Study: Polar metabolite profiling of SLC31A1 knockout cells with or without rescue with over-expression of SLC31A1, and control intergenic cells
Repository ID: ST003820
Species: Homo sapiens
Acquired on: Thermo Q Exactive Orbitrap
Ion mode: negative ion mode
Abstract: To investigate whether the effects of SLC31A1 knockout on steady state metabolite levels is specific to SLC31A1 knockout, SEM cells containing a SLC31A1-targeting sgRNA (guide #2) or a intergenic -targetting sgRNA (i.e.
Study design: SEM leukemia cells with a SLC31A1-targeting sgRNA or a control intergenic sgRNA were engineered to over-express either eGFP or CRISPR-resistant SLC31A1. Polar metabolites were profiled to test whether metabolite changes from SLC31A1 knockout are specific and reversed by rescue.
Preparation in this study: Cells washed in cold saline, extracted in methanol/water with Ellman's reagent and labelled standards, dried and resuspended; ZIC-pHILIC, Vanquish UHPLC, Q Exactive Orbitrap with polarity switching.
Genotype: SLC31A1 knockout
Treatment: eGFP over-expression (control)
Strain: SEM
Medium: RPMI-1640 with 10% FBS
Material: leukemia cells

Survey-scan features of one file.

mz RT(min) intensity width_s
249.042 8.00 5.1e6 13
133.014 8.01 7.4e6 8
135.030 8.09 1.6e7 14
194.906 8.09 8.1e6 24
163.025 8.12 5.4e6 5
128.035 8.12 4.1e6 22
494.891 8.13 8.0e6 35
94.981 8.20 3.5e7 51
305.032 8.35 6.3e6 16
373.070 8.37 5.2e6 9
201.052 8.38 2.8e7 11
345.075 8.38 5.9e6 8
133.014 8.41 2.7e7 21
245.043 8.43 2.0e7 8
136.033 8.43 8.2e6 6
134.895 8.46 6.0e7 6
339.074 8.46 9.6e6 11
96.970 8.49 9.1e6 6
165.040 8.51 1.5e8 17
309.063 8.51 1.0e8 13
308.067 8.51 2.6e7 13
135.030 8.54 6.4e8 14
133.014 8.54 2.6e7 8
316.991 8.54 5.8e6 18
75.009 8.54 5.1e6 16
134.895 8.57 1.0e8 6
279.053 8.59 5.4e8 10
278.057 8.59 1.4e8 10
136.892 8.59 3.3e7 13
336.062 8.59 9.4e6 17
307.048 8.61 3.6e8 7
337.059 8.61 3.9e7 17
335.043 8.62 1.3e8 6
306.052 8.62 9.5e7 7
103.004 8.62 8.9e7 11
277.037 8.62 5.1e7 6
334.047 8.62 3.2e7 6
276.041 8.62 1.3e7 5
98.967 8.62 7.8e6 25
263.058 8.62 7.5e6 6
132.900 8.62 4.9e6 22
295.048 8.62 4.3e6 5
233.047 8.62 3.9e6 5
305.032 8.64 1.9e7 6
304.036 8.64 4.1e6 6
163.025 8.65 2.3e8 14
134.895 8.65 1.1e8 14
141.031 8.65 1.1e7 8
383.027 8.65 3.8e6 5
133.014 8.67 6.5e7 11
239.004 8.67 2.9e7 7
266.999 8.67 1.6e7 9
320.998 8.67 9.1e6 16
236.988 8.67 8.3e6 10
269.014 8.67 7.8e6 8
316.981 8.67 7.6e6 6
238.007 8.67 7.1e6 7
344.976 8.67 6.8e6 8
229.976 8.67 6.1e6 21
334.059 8.67 5.4e6 5
213.982 8.67 4.9e6 21
266.002 8.67 4.0e6 8
88.004 8.70 8.2e6 6
190.036 8.73 8.8e7 11
88.040 8.73 1.0e7 13
160.025 8.73 8.5e6 11
138.020 8.73 4.7e6 89
194.906 8.73 3.9e6 17
290.088 8.73 3.7e6 11
145.014 8.75 5.5e7 10
92.928 8.75 7.0e6 10
94.925 8.75 4.4e6 16
198.954 8.81 7.2e6 14
118.051 8.83 1.7e7 6
371.019 8.83 1.6e7 11
161.009 8.83 1.4e7 6
286.912 8.83 1.0e7 12
232.925 8.83 7.3e6 12
288.909 8.83 4.2e6 12
129.019 8.86 8.6e7 11
215.033 8.86 4.4e7 14
208.935 8.86 3.0e7 16
210.932 8.86 1.1e7 14
162.843 8.86 5.9e6 11
130.051 8.86 5.9e6 6
164.840 8.86 5.7e6 11
85.030 8.86 5.4e6 11
172.958 8.86 4.5e6 16
308.099 8.88 3.3e7 10
331.072 8.88 2.1e8 7
87.009 8.88 1.1e8 6
154.062 8.88 3.4e7 10
231.062 8.88 3.2e7 5
191.020 8.88 2.9e7 13
145.014 8.88 2.6e7 8
163.073 8.88 2.4e7 8
272.089 8.88 1.9e7 7
334.076 8.88 1.2e7 6
242.080 8.88 8.6e6 13
123.061 8.88 7.3e6 8
363.038 8.88 4.1e6 14
99.926 8.88 3.9e6 19
292.072 8.90 8.8e6 14
134.895 8.91 1.7e8 6
161.009 8.91 9.1e7 6
168.012 8.91 8.8e7 6
153.997 8.91 4.2e7 16
269.014 8.91 2.3e7 5
99.009 8.91 1.5e7 10
89.024 8.91 1.2e7 8
117.019 8.91 7.8e6 10
71.014 8.91 6.3e6 10
137.892 8.91 6.1e6 17
268.018 8.91 4.9e6 5
379.033 8.91 4.4e6 7
264.983 8.91 3.8e6 6
351.038 8.93 4.6e6 6
353.090 8.93 3.9e6 5
165.040 8.94 5.2e8 10
255.992 8.94 4.7e7 7
195.051 8.94 3.9e7 10
365.053 8.94 2.5e7 5
96.970 8.94 2.5e7 32
212.002 8.94 1.1e7 10
98.967 8.94 9.3e6 11
132.900 8.94 8.1e6 16
291.969 8.94 8.0e6 6
307.048 8.94 7.1e6 5
191.037 8.94 6.5e6 13
179.020 8.94 5.2e6 11
335.043 8.96 2.6e7 8
337.059 8.96 2.2e7 5
309.064 8.96 1.7e7 5
265.037 8.96 6.5e6 12
364.058 8.96 6.0e6 5
336.062 8.96 5.5e6 5
308.067 8.96 4.2e6 5
353.054 8.96 4.1e7 12
369.085 8.96 2.0e7 8
135.895 8.96 1.9e7 33
352.057 8.96 1.1e7 11
334.047 8.96 6.8e6 8
368.088 8.96 4.5e6 8
135.030 8.99 1.5e7 16
339.074 9.02 2.5e8 10
338.078 9.02 6.2e7 10
197.808 9.02 4.6e6 11
88.040 9.07 6.8e6 11
355.918 9.12 3.8e6 9
139.985 9.18 6.5e6 18
494.891 9.20 5.9e6 38
346.056 9.22 8.5e6 12
145.062 9.31 4.0e7 11
94.981 9.31 3.9e7 19
662.103 9.31 5.7e6 14
540.055 9.31 5.0e6 14
171.041 9.31 4.7e6 11
217.035 9.36 1.6e7 13
218.067 9.36 8.2e6 13
124.007 9.41 9.1e7 13
94.981 9.41 4.5e7 29
456.087 9.41 8.1e6 14
131.046 9.47 1.5e7 11
76.970 9.49 3.8e6 24
188.056 9.55 2.6e7 13
161.046 9.55 6.5e6 13
272.883 9.62 8.4e6 16
194.906 9.63 2.7e7 22
195.906 9.63 4.3e6 19
116.929 9.65 5.5e6 40
229.976 9.68 9.8e6 11
329.902 9.68 9.5e6 8
135.030 9.68 4.0e6 26
182.010 9.71 1.2e7 16
153.997 9.73 4.8e7 43
174.041 9.73 2.9e7 5
74.025 9.73 6.9e6 8
104.035 9.73 6.3e6 6
426.938 9.73 3.8e6 61
297.912 9.76 1.5e7 19
129.019 9.76 6.3e6 18
245.971 9.76 4.7e6 18
214.049 9.79 1.6e7 11
183.971 9.79 4.6e6 18
174.041 9.84 2.0e8 5
168.028 9.84 4.3e6 16
146.040 9.84 3.8e6 8
146.046 9.87 4.5e8 13
102.056 9.87 2.5e7 13
130.051 9.87 1.2e7 10
168.043 9.87 8.1e6 14
152.060 9.87 4.8e6 13
315.081 9.87 4.4e6 12
128.035 9.89 7.5e7 19
96.970 9.89 2.5e7 16
182.059 9.89 2.3e7 16
175.044 9.89 1.6e7 14
244.059 9.89 1.5e7 13
329.112 9.89 7.8e6 8
218.067 9.92 8.0e6 14
